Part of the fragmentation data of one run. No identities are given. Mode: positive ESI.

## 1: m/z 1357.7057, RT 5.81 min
big peaks (>40%)	1177.488 / 1178.517 / 1237.519 / 1297.536 / 1298.542
mid-size peaks (10-40%)	143.085 / 155.084 / 171.116 / 183.113 / 235.150 / 347.206 / 351.208 / 735.378 / 817.362 / 877.387 / 937.433 / 997.441 / 1057.463 / 1058.442 / 1117.481 / 1119.475 / 1238.515 / 1239.536 / 1299.546 / 1300.578 / 1352.617 / 1353.616 / 1354.641

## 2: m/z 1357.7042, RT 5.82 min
big peaks (>40%)	1118.482 / 1177.513 / 1178.514 / 1237.529 / 1238.521 / 1297.548 / 1298.547 / 1299.563
mid-size peaks (10-40%)	203.084 / 271.149 / 325.187 / 359.207 / 436.283 / 555.312 / 615.327 / 675.346 / 795.387 / 877.410 / 937.418 / 997.440 / 998.438 / 1117.477 / 1179.511 / 1239.543 / 1300.533 / 1353.624 / 1354.629 / 1355.628

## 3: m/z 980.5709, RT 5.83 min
big peaks (>40%)	117.070 / 141.072 / 143.088 / 145.102 / 167.084 / 169.103 / 179.083 / 217.105 / 221.133 / 225.163 / 249.162 / 303.210 / 363.230 / 445.241 / 543.293 / 603.316 / 604.364 / 709.326 / 745.353 / 843.394 / 888.821 / 903.406 / 904.444 / 905.431 / 935.429
mid-size peaks (10-40%)	95.085 / 223.042 / 223.144

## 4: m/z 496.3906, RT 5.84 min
big peaks (>40%)	125.001 / 184.074 / 261.110
mid-size peaks (10-40%)	95.089 / 104.110 / 105.070 / 111.079 / 130.082 / 139.114 / 167.105 / 193.124 / 202.123 / 225.150 / 243.149 / 275.205 / 289.993 / 315.192 / 320.117 / 348.103 / 358.177 / 366.161 / 418.263 / 441.305 / 451.326 / 459.302 / 478.339 / 482.221 / 493.272

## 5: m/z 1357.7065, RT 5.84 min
big peaks (>40%)	1057.455 / 1177.509 / 1178.509 / 1237.523 / 1238.509 / 1297.548 / 1298.543 / 1354.630
mid-size peaks (10-40%)	129.067 / 145.102 / 194.103 / 201.127 / 221.133 / 297.130 / 555.311 / 615.340 / 675.355 / 877.391 / 997.437 / 998.460 / 1117.489 / 1118.500 / 1179.511 / 1239.533 / 1299.561 / 1352.561 / 1353.613 / 1355.594

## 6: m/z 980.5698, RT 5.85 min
big peaks (>40%)	145.100 / 169.100 / 205.099 / 221.131 / 303.212 / 363.235 / 685.322 / 903.423 / 904.424
mid-size peaks (10-40%)	117.069 / 119.086 / 131.086 / 165.067 / 167.090 / 179.087 / 193.103 / 207.122 / 233.129 / 236.159 / 247.150 / 423.252 / 424.258 / 445.239 / 543.293 / 603.314 / 604.300 / 625.298 / 663.336

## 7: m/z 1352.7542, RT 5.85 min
big peaks (>40%)	435.265 / 675.350 / 1057.452 / 1177.500 / 1297.555 / 1298.560
mid-size peaks (10-40%)	121.099 / 129.068 / 149.099 / 195.121 / 219.122 / 223.152 / 236.159 / 245.128 / 249.162 / 259.145 / 273.160 / 285.155 / 330.193 / 495.287 / 615.339 / 937.425 / 997.434 / 1117.481 / 1235.502 / 1237.526 / 1238.544 / 1299.547

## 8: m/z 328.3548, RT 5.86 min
big peaks (>40%)	310.309
mid-size peaks (10-40%)	280.301 / 311.312
small peaks (<10%)	107.089 / 109.104 / 125.131 / 133.094 / 139.074 / 149.060 / 149.140 / 169.087 / 175.062 / 193.218 / 198.224 / 213.121 / 227.111 / 233.171 / 233.225 / 237.180 / 239.239 / 240.249 / 255.130 / 281.301 / 292.298 / 293.210 / 293.301 / 301.081 / 308.213

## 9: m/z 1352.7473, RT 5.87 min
big peaks (>40%)	1117.478 / 1177.505 / 1178.517 / 1237.528 / 1297.556
mid-size peaks (10-40%)	117.064 / 133.110 / 179.078 / 179.102 / 183.878 / 213.127 / 219.122 / 229.106 / 295.151 / 299.169 / 304.184 / 311.185 / 381.234 / 495.291 / 513.288 / 555.319 / 556.315 / 676.339 / 937.457 / 997.444 / 1057.460 / 1238.524 / 1276.541

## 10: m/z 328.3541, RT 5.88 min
big peaks (>40%)	310.309
mid-size peaks (10-40%)	149.060 / 311.314
small peaks (<10%)	105.031 / 123.078 / 126.009 / 147.081 / 153.058 / 163.078 / 167.032 / 167.140 / 195.104 / 196.058 / 209.163 / 217.090 / 221.193 / 237.214 / 271.224 / 276.109 / 277.223 / 280.297 / 287.200 / 290.301 / 292.229 / 292.292 / 294.214 / 309.208 / 312.317

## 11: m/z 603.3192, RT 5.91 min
big peaks (>40%)	261.110 / 365.135
mid-size peaks (10-40%)	262.112 / 366.136
small peaks (<10%)	129.072 / 144.075 / 161.983 / 163.076 / 164.078 / 180.072 / 183.019 / 195.101 / 200.121 / 259.097 / 285.175 / 329.257 / 362.123 / 364.112 / 377.227 / 393.692 / 405.224 / 427.113 / 431.736 / 432.207 / 436.243 / 549.402 / 567.312 / 601.355

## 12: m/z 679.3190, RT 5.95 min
big peaks (>40%)	337.106 / 365.137
mid-size peaks (10-40%)	338.109 / 366.141
small peaks (<10%)	149.060 / 194.109 / 208.970 / 239.136 / 247.162 / 253.225 / 269.174 / 270.037 / 287.183 / 293.233 / 296.247 / 319.190 / 333.186 / 335.048 / 339.114 / 355.158 / 377.706 / 382.198 / 441.231 / 441.705 / 446.242 / 510.278 / 529.202 / 579.356

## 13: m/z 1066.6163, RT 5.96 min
big peaks (>40%)	117.071 / 131.084 / 141.071 / 145.102 / 157.101 / 159.115 / 167.082 / 181.102 / 185.135 / 191.087 / 207.114 / 209.132 / 217.100 / 231.122 / 233.133 / 247.153 / 259.147 / 323.206 / 329.228 / 389.249 / 449.259 / 629.337 / 651.313 / 771.378 / 831.375 / 891.403 / 989.472 / 1012.436

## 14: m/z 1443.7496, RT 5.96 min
big peaks (>40%)	1323.570 / 1383.577 / 1384.599 / 1439.655
mid-size peaks (10-40%)	159.089 / 207.116 / 221.148 / 459.260 / 521.298 / 581.320 / 702.382 / 822.421 / 1083.479 / 1084.469 / 1143.483 / 1144.516 / 1204.527 / 1258.099 / 1263.541 / 1265.543 / 1324.550 / 1325.548 / 1385.569 / 1385.665 / 1386.578 / 1440.657 / 1440.721 / 1441.635

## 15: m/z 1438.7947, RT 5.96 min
big peaks (>40%)	1323.552 / 1324.574 / 1383.588 / 1384.573
mid-size peaks (10-40%)	117.067 / 153.117 / 200.110 / 217.105 / 229.099 / 252.903 / 269.139 / 273.133 / 285.155 / 287.179 / 337.206 / 375.187 / 461.283 / 479.299 / 521.307 / 581.321 / 613.387 / 641.341 / 643.337 / 701.368 / 761.382 / 881.431 / 1263.556 / 1264.531

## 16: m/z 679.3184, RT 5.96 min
big peaks (>40%)	337.104 / 365.134
mid-size peaks (10-40%)	338.106 / 355.156 / 366.139 / 676.399 / 677.378
small peaks (<10%)	109.068 / 111.075 / 149.136 / 155.091 / 233.190 / 246.141 / 253.217 / 331.139 / 349.172 / 356.151 / 361.235 / 363.207 / 385.146 / 401.733 / 411.204 / 412.206 / 485.282 / 591.780 / 612.447 / 620.266 / 676.485

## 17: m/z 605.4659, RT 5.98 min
big peaks (>40%)	261.109 / 337.106 / 365.136 / 603.408
mid-size peaks (10-40%)	119.048 / 157.101 / 163.078 / 183.127 / 193.115 / 210.153 / 233.188 / 262.115 / 275.884 / 277.217 / 338.110 / 366.136 / 392.757 / 425.371 / 520.293 / 547.377 / 561.907 / 587.394 / 587.444 / 597.398 / 597.891 / 597.953 / 603.313 / 603.369

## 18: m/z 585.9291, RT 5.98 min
big peaks (>40%)	583.388 / 583.892
mid-size peaks (10-40%)	121.110 / 133.091 / 178.138 / 209.140 / 225.132 / 231.092 / 234.188 / 277.214 / 399.211 / 425.266 / 451.235 / 452.230 / 532.312 / 532.826 / 574.879 / 575.382 / 584.396
small peaks (<10%)	118.078 / 122.065 / 177.115 / 265.173 / 303.169 / 319.207 / 449.305 / 541.309 / 578.386

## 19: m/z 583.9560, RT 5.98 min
big peaks (>40%)	133.088 / 233.190 / 574.877 / 575.377 / 575.889 / 582.335
mid-size peaks (10-40%)	102.066 / 153.090 / 209.116 / 296.692 / 306.251 / 334.694 / 336.676 / 337.096 / 345.234 / 367.764 / 383.303 / 394.248 / 399.224 / 407.685 / 435.222 / 467.262 / 506.141 / 518.811 / 530.855 / 544.316 / 547.242 / 581.465

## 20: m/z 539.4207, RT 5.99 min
big peaks (>40%)	147.081 / 177.116 / 530.850 / 531.356 / 531.859 / 533.328
mid-size peaks (10-40%)	111.077 / 115.050 / 124.084 / 135.116 / 149.098 / 196.086 / 199.124 / 209.118 / 227.125 / 233.188 / 235.148 / 277.219 / 301.709 / 319.225 / 324.003 / 451.723 / 474.783 / 495.247 / 498.489 / 521.386 / 532.366 / 537.344

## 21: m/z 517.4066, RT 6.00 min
big peaks (>40%)	508.836 / 509.340
mid-size peaks (10-40%)	102.068 / 133.086 / 175.117 / 215.096 / 222.087 / 233.187 / 243.090 / 243.157 / 247.155 / 252.166 / 255.108 / 259.170 / 277.215 / 361.212 / 362.683 / 363.176 / 434.239 / 451.234 / 452.774 / 455.262 / 509.841 / 510.371 / 511.313 / 511.813 / 514.603 / 515.280

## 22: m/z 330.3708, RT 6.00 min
big peaks (>40%)	149.058 / 312.324
mid-size peaks (10-40%)	105.033 / 150.061 / 294.317 / 313.330
small peaks (<10%)	109.099 / 119.090 / 120.066 / 129.970 / 130.979 / 133.032 / 139.139 / 143.091 / 170.164 / 170.198 / 207.229 / 208.215 / 222.108 / 253.217 / 258.131 / 269.184 / 275.197 / 277.048 / 282.314 / 289.168 / 295.328 / 308.897

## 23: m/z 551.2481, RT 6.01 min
big peaks (>40%)	149.059
mid-size peaks (10-40%)	105.034 / 150.062 / 163.075 / 193.087
small peaks (<10%)	106.038 / 107.049 / 129.882 / 143.986 / 164.080 / 165.016 / 166.086 / 191.106 / 194.090 / 265.132 / 297.240 / 307.194 / 337.108 / 341.098 / 342.102 / 351.142 / 363.180 / 366.166 / 389.172 / 509.988 / 535.321 / 548.363 / 549.353

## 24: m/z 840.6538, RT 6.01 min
big peaks (>40%)	121.064 / 123.078 / 133.087 / 135.079 / 149.130 / 175.088 / 191.113 / 221.131 / 233.187 / 234.193 / 251.154 / 350.187 / 353.226 / 363.214 / 533.317 / 784.509 / 823.545 / 824.553 / 837.456 / 837.505
mid-size peaks (10-40%)	89.059 / 119.051 / 148.083 / 150.096 / 227.129 / 270.158 / 381.029 / 825.545

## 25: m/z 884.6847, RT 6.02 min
big peaks (>40%)	153.092 / 174.069 / 199.099 / 199.144 / 217.118 / 233.193 / 274.976 / 277.216 / 365.293 / 445.268 / 867.567 / 868.563 / 869.548 / 882.451
mid-size peaks (10-40%)	125.131 / 135.044 / 149.033 / 165.090 / 183.097 / 185.099 / 203.108 / 235.118 / 271.172 / 291.135 / 297.168 / 321.107 / 824.371 / 850.377

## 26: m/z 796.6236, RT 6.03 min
big peaks (>40%)	107.046 / 121.064 / 147.080 / 150.066 / 198.084 / 221.163 / 233.191 / 277.213 / 309.187 / 312.100 / 478.895 / 779.515 / 780.517 / 793.395
mid-size peaks (10-40%)	95.085 / 109.066 / 118.075 / 135.075 / 163.066 / 177.112 / 221.078 / 223.051 / 293.206 / 438.089 / 453.343 / 530.357 / 623.285 / 767.764

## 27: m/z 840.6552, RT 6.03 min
big peaks (>40%)	121.099 / 147.081 / 148.122 / 149.099 / 149.133 / 193.118 / 198.037 / 227.132 / 234.193 / 240.070 / 253.181 / 275.247 / 277.206 / 321.121 / 323.871 / 365.146 / 367.200 / 383.217 / 466.721 / 482.684 / 497.238 / 499.044 / 501.797 / 526.119 / 700.831 / 749.495 / 803.485 / 835.196

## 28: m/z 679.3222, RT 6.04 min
big peaks (>40%)	337.104 / 365.136
mid-size peaks (10-40%)	319.196 / 337.206 / 338.106 / 366.138
small peaks (<10%)	93.070 / 142.072 / 145.120 / 177.109 / 179.153 / 183.104 / 228.191 / 301.168 / 320.204 / 328.168 / 335.177 / 335.214 / 338.201 / 339.195 / 362.119 / 365.096 / 367.134 / 373.237 / 596.782 / 676.324 / 677.337 / 677.450

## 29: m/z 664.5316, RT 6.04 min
big peaks (>40%)	233.192 / 365.131 / 647.433
mid-size peaks (10-40%)	93.070 / 105.033 / 119.048 / 121.061 / 177.109 / 234.195 / 277.211 / 309.179 / 366.139 / 367.145 / 414.080 / 493.250 / 496.219 / 648.436 / 649.441
small peaks (<10%)	119.085 / 129.970 / 135.079 / 163.082 / 165.126 / 221.143 / 365.229 / 425.344 / 516.716 / 528.374

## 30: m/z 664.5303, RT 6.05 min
big peaks (>40%)	365.136
mid-size peaks (10-40%)	105.034 / 119.087 / 123.116 / 163.076 / 170.091 / 177.113 / 189.080 / 209.036 / 212.127 / 227.129 / 233.192 / 260.077 / 265.181 / 305.142 / 309.170 / 319.161 / 323.230 / 325.178 / 359.167 / 366.137 / 369.125 / 370.101 / 441.324 / 493.203 / 496.245 / 647.433 / 648.441

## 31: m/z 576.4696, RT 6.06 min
big peaks (>40%)	559.382 / 560.381
mid-size peaks (10-40%)	105.033 / 114.105 / 115.088 / 118.081 / 121.061 / 132.111 / 135.084 / 145.077 / 159.104 / 163.074 / 225.135 / 233.187 / 234.195 / 306.178 / 343.132 / 349.656 / 360.166 / 365.140 / 366.143 / 404.248 / 405.250 / 427.307 / 447.267 / 523.363 / 539.354 / 541.365

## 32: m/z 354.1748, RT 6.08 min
big peaks (>40%)	105.034 / 163.076 / 293.123
mid-size peaks (10-40%)	96.889 / 99.075 / 107.065 / 127.108 / 149.057 / 199.040 / 200.051 / 222.205 / 239.076 / 264.091 / 294.113 / 325.074 / 326.093 / 329.203 / 331.198 / 337.235 / 352.117

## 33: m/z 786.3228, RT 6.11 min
big peaks (>40%)	444.093 / 462.104
mid-size peaks (10-40%)	105.033 / 163.076 / 179.003 / 197.012 / 215.021 / 445.098 / 463.111 / 613.300
small peaks (<10%)	98.980 / 106.035 / 133.097 / 142.075 / 160.989 / 209.105 / 268.167 / 340.076 / 384.701 / 399.105 / 407.023 / 445.306 / 446.082 / 447.246 / 504.768 / 612.870 / 756.303 / 784.342

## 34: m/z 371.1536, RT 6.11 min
big peaks (>40%)	105.033 / 163.075
mid-size peaks (10-40%)	106.039 / 164.079 / 221.995 / 238.011 / 309.094 / 310.096 / 368.147 / 369.350
small peaks (<10%)	104.863 / 126.137 / 132.973 / 135.126 / 163.109 / 189.007 / 198.009 / 209.016 / 254.009 / 257.039 / 280.117 / 293.033 / 295.035 / 296.230 / 301.989 / 335.300 / 360.189 / 369.118

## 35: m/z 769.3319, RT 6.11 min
big peaks (>40%)	427.107
mid-size peaks (10-40%)	105.033 / 160.994 / 179.001 / 201.039 / 215.023 / 428.111
small peaks (<10%)	162.987 / 163.074 / 277.081 / 286.136 / 298.173 / 311.191 / 362.122 / 384.705 / 426.193 / 429.135 / 445.117 / 449.090 / 479.013 / 507.394 / 527.756 / 557.241 / 576.322 / 579.280 / 720.533 / 735.307 / 743.563

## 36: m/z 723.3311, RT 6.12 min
big peaks (>40%)	381.109
mid-size peaks (10-40%)	382.112 / 383.110
small peaks (<10%)	105.031 / 179.105 / 384.114

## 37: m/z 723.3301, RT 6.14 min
big peaks (>40%)	381.109
mid-size peaks (10-40%)	382.113 / 383.109
small peaks (<10%)	163.074 / 185.012 / 211.111 / 293.042 / 303.120 / 304.104 / 323.180 / 384.397 / 385.259 / 418.149 / 438.896 / 463.166 / 488.186 / 514.256 / 549.276 / 550.190

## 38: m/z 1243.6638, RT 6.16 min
big peaks (>40%)	223.150 / 501.294 / 561.319 / 823.404 / 883.413 / 943.436 / 1003.450 / 1004.466 / 1063.473 / 1064.472 / 1123.493 / 1124.497 / 1183.509 / 1185.525 / 1239.572
mid-size peaks (10-40%)	157.106 / 183.116 / 205.102 / 233.138 / 269.132 / 309.184 / 622.342 / 681.362 / 1006.480 / 1065.480 / 1126.509 / 1184.525 / 1240.588

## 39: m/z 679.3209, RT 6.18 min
big peaks (>40%)	337.105 / 365.136
mid-size peaks (10-40%)	338.105 / 366.138
small peaks (<10%)	121.103 / 137.134 / 147.119 / 150.067 / 176.150 / 209.149 / 217.155 / 319.190 / 335.214 / 337.198 / 339.106 / 361.232 / 367.143 / 380.187 / 399.179 / 459.247 / 470.241 / 660.432 / 677.353 / 677.408

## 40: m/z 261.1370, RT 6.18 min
big peaks (>40%)	105.068 / 106.070 / 109.062 / 109.104 / 111.048 / 118.851 / 147.062 / 147.116 / 175.146 / 201.158 / 225.156 / 226.171 / 229.156 / 242.121 / 245.225 / 246.228 / 259.101 / 259.199

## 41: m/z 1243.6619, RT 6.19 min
big peaks (>40%)	157.100 / 183.121 / 307.219 / 823.380 / 943.430 / 1003.439 / 1063.472 / 1064.475 / 1124.516 / 1183.506 / 1184.521 / 1185.536 / 1240.578
mid-size peaks (10-40%)	129.071 / 159.123 / 191.087 / 209.129 / 227.150 / 231.116 / 275.181 / 381.250 / 399.211 / 423.256 / 449.280 / 682.338 / 703.345 / 741.378 / 1241.580

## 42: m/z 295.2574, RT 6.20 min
big peaks (>40%)	277.216
mid-size peaks (10-40%)	91.053 / 151.112 / 153.090 / 161.131 / 171.116 / 207.138 / 231.210 / 249.219 / 278.219
small peaks (<10%)	95.083 / 107.085 / 109.100 / 111.117 / 125.093 / 133.102 / 135.081 / 135.115 / 137.132 / 147.113 / 149.136 / 177.130 / 189.115 / 193.160 / 241.191 / 250.225 / 259.203 / 293.204

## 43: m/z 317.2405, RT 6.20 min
big peaks (>40%)	149.060
mid-size peaks (10-40%)	105.035 / 106.038 / 135.116 / 150.064 / 245.224 / 263.234
small peaks (<10%)	95.085 / 107.090 / 112.119 / 123.085 / 127.117 / 142.094 / 147.110 / 149.031 / 152.115 / 165.113 / 165.129 / 179.183 / 183.135 / 193.152 / 197.157 / 211.172 / 217.014 / 217.093 / 218.190 / 264.130 / 280.234

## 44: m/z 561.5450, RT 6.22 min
big peaks (>40%)	105.032 / 105.070 / 108.105 / 111.115 / 117.066 / 119.085 / 123.120 / 135.114 / 163.110 / 171.117 / 189.130 / 211.166 / 217.122 / 227.060 / 261.109 / 264.171 / 273.184 / 283.194 / 294.251 / 296.144 / 321.250 / 344.237 / 381.285 / 464.340 / 507.497 / 543.472 / 559.765 / 559.802

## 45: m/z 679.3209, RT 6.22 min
big peaks (>40%)	365.136
mid-size peaks (10-40%)	337.103 / 366.137
small peaks (<10%)	163.119 / 233.122 / 287.247 / 319.191 / 338.107 / 367.143 / 676.295

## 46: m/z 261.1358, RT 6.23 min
big peaks (>40%)	104.077 / 109.102 / 127.105 / 133.099 / 135.121 / 149.133 / 176.150 / 183.108 / 205.194 / 225.152 / 227.163 / 228.137 / 240.135 / 245.224 / 259.153
mid-size peaks (10-40%)	163.147 / 201.166 / 205.122 / 207.129 / 211.126 / 217.195 / 259.092 / 259.116

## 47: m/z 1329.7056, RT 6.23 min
big peaks (>40%)	1089.465 / 1209.536 / 1210.531 / 1269.552 / 1270.553
mid-size peaks (10-40%)	111.081 / 157.101 / 219.122 / 221.133 / 237.161 / 245.134 / 407.271 / 708.393 / 767.394 / 849.399 / 969.444 / 1030.459 / 1031.491 / 1089.526 / 1090.475 / 1149.504 / 1150.502 / 1151.508 / 1211.523 / 1271.562 / 1325.603 / 1327.578 / 1327.633

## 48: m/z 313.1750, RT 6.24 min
big peaks (>40%)	149.059
mid-size peaks (10-40%)	105.032 / 150.064 / 277.214
small peaks (<10%)	91.057 / 119.081 / 127.058 / 135.116 / 149.023 / 149.903 / 156.096 / 163.142 / 171.130 / 175.104 / 177.165 / 183.062 / 183.102 / 185.134 / 189.141 / 191.018 / 229.051 / 239.166 / 249.044 / 259.212 / 278.214 / 295.231 / 311.191 / 311.254

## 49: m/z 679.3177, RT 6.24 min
big peaks (>40%)	337.106 / 365.136
mid-size peaks (10-40%)	338.108 / 366.141
small peaks (<10%)	105.030 / 111.077 / 115.050 / 145.103 / 163.080 / 227.054 / 239.061 / 239.116 / 247.133 / 253.903 / 295.176 / 297.247 / 335.150 / 337.207 / 367.141 / 382.120 / 561.902 / 625.456 / 651.550 / 652.109 / 676.776 / 677.279 / 677.359 / 677.442

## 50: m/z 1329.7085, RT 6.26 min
big peaks (>40%)	1029.458 / 1150.522 / 1209.542 / 1210.533 / 1269.546 / 1270.538 / 1271.570
mid-size peaks (10-40%)	183.114 / 207.117 / 229.099 / 233.131 / 467.295 / 470.142 / 486.310 / 587.327 / 588.342 / 707.376 / 789.362 / 909.432 / 910.457 / 969.430 / 971.460 / 1089.479 / 1090.490 / 1149.490 / 1326.628 / 1327.553 / 1327.630

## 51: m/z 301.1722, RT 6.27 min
big peaks (>40%)	147.028 / 163.111 / 169.017 / 183.132 / 214.083 / 219.169 / 221.104 / 231.135 / 239.138 / 245.227 / 255.054 / 258.172 / 261.039 / 261.105 / 267.163 / 267.228 / 281.203 / 283.157 / 297.060 / 299.195
mid-size peaks (10-40%)	177.131 / 215.067 / 245.088 / 275.150 / 276.151 / 280.049

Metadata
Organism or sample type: Homo sapiens
Instrument: maXis
Material: skin swab
Project: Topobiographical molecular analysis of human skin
